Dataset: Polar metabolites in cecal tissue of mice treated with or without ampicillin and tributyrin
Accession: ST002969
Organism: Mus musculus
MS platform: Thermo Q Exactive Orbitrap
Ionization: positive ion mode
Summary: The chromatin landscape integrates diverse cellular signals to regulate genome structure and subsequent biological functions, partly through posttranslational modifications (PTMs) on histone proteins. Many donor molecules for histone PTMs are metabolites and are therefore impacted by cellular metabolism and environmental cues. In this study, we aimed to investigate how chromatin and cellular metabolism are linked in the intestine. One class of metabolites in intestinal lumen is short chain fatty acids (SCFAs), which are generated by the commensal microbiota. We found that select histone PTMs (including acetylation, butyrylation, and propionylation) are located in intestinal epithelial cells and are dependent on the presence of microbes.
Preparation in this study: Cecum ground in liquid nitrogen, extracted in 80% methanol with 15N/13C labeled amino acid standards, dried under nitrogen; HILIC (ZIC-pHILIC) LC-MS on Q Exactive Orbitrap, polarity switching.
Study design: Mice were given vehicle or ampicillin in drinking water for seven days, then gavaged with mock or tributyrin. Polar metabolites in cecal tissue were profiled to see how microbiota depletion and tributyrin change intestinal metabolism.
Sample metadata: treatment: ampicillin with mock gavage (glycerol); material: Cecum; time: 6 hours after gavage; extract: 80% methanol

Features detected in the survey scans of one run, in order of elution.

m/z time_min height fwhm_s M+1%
564.098 16.26 5.6e5 15 13
560.091 16.26 4.9e5 13 17
775.133 16.26 2.9e5 13 17
500.941 16.26 1.1e5 22 51
500.138 16.26 7.0e4 16 -
349.054 16.28 6.6e5 16 -
179.630 16.28 6.3e5 26 -
137.046 16.28 3.8e5 18 -
233.113 16.28 8.1e4 28 -
196.040 16.31 7.0e5 20 -
276.155 16.31 5.7e5 20 13
137.610 16.31 5.7e5 18 -
245.042 16.31 3.6e5 15 -
146.027 16.31 3.4e5 20 -
292.114 16.31 2.3e5 18 -
274.212 16.31 2.0e5 15 -
360.150 16.31 1.4e5 17 -
247.140 16.31 1.4e5 26 -
193.131 16.31 1.3e5 15 -
194.028 16.31 1.3e5 18 -
70.065 16.31 8.6e4 13 -
174.112 16.31 7.9e4 134 -
209.139 16.31 7.2e4 15 -
454.156 16.32 1.1e5 15 16
705.118 16.32 9.1e4 11 -
749.108 16.32 9.0e4 17 24
216.147 16.34 6.7e5 15 23
104.107 16.34 3.2e5 6 -
353.114 16.34 1.4e5 17 -
343.123 16.34 9.5e4 17 -
150.034 16.34 7.5e4 17 -
494.081 16.35 1.0e5 13 -
233.077 16.37 1.2e5 13 -
333.166 16.37 1.0e5 22 -
381.079 16.37 7.7e4 13 -
172.097 16.37 7.3e4 123 -
469.106 16.38 1.8e5 15 18
601.195 16.38 1.7e5 17 23
490.074 16.38 1.7e5 13 12
617.166 16.38 1.3e5 26 23
484.143 16.38 7.4e4 13 -
291.130 16.41 2.0e5 15 -
186.124 16.41 1.7e5 21 -
365.105 16.41 1.5e5 13 -
210.076 16.41 7.1e4 15 -
484.277 16.41 6.8e5 17 25
505.196 16.41 8.8e4 21 21
569.056 16.41 7.5e4 19 16
283.045 16.44 3.8e5 13 -
319.161 16.44 2.2e5 15 -
165.087 16.44 1.2e5 46 -
438.172 16.44 1.2e5 15 41
278.098 16.44 9.3e4 15 -
705.185 16.44 8.5e5 13 27
809.252 16.44 8.7e4 13 -
250.051 16.47 4.3e5 15 -
234.077 16.47 3.2e5 15 -
290.146 16.47 2.6e5 12 -
221.077 16.47 2.4e5 25 -
164.008 16.47 2.2e5 19 -
399.144 16.47 1.3e5 13 -
263.124 16.47 1.0e5 28 -
188.176 16.47 9.2e4 19 -
231.026 16.47 7.7e4 23 -
319.125 16.47 6.9e4 17 -
591.147 16.47 9.8e4 15 17
526.175 16.47 8.1e4 12 -
130.159 16.50 3.7e5 372 -
115.063 16.50 3.2e5 59 -
74.060 16.50 3.0e5 743 -
304.161 16.50 2.9e5 10 -
273.119 16.50 2.8e5 12 13
309.165 16.50 2.8e5 13 -
126.091 16.50 2.2e5 13 -
219.134 16.50 2.2e5 35 -
72.979 16.50 2.0e5 32 -
288.075 16.50 1.2e5 17 -
188.128 16.50 1.2e5 178 -
122.081 16.50 1.1e5 103 -
341.181 16.50 1.1e5 21 -
401.061 16.50 9.4e4 17 -
262.139 16.50 9.4e4 13 -
179.982 16.50 9.0e4 19 -
519.179 16.51 1.0e5 21 26
59.061 16.53 8.4e5 245 -
144.982 16.53 4.3e5 113 -
143.118 16.53 3.0e5 15 -
106.086 16.53 2.7e5 106 -
248.088 16.53 2.6e5 19 -
235.092 16.53 2.5e5 15 -
132.065 16.53 1.3e5 131 -
102.066 16.53 7.6e4 125 -
104.107 16.57 3.7e5 78 -
335.074 16.57 1.8e5 15 -
126.031 16.57 8.8e4 28 -
507.123 16.57 7.1e4 15 22
120.065 16.60 5.0e5 102 -
206.066 16.60 2.2e5 13 -
250.092 16.60 9.6e4 21 -
195.123 16.60 8.8e4 37 -
